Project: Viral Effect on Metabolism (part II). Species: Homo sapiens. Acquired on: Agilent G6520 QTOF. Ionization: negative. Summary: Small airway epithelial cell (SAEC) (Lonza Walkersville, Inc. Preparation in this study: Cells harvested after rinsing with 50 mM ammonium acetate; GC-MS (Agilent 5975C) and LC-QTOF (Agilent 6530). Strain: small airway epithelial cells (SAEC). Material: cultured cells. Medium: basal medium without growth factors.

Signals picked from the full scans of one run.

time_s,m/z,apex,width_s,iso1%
1210,474.279,8.6e2,18,-
1210,215.035,7.8e2,62,-
1211,440.870,8.0e2,13,-
1211,375.178,8.0e2,26,-
1212,274.885,7.9e2,8,-
1213,359.202,8.8e2,24,-
1214,214.914,9.8e2,40,-
1214,304.170,9.5e2,67,-
1214,499.273,8.0e2,15,-
1215,294.888,7.4e2,20,-
1216,423.276,1.6e3,113,-
1216,192.903,1.5e3,87,-
1217,365.233,1.5e3,20,-
1217,204.913,1.4e3,168,-
1218,451.310,8.0e2,5,-
1220,489.286,1.1e3,16,-
1220,196.904,8.7e2,32,-
1221,477.322,8.9e2,18,-
1221,196.993,8.8e2,42,-
1222,423.279,1.3e3,19,-
1222,209.068,1.2e3,16,-
1223,176.931,1.1e3,8,-
1223,487.282,8.8e2,11,-
1224,516.021,1.4e3,16,-
1224,288.908,9.7e2,10,-
1225,364.237,1.7e3,201,-
1226,463.288,1.2e3,20,39
1226,358.879,9.5e2,34,-
1226,325.018,9.2e2,32,-
1227,134.971,1.2e3,122,-
1228,274.880,1.0e3,26,-
1228,293.891,8.1e2,55,-
1228,418.250,8.1e2,13,-
1229,624.404,9.2e2,29,-
1229,426.019,8.5e2,15,-
1229,197.037,8.0e2,17,-
1230,249.023,1.6e3,43,-
1230,291.213,9.4e2,63,-
1231,591.334,1.3e3,57,-
1231,461.285,1.1e3,7,-
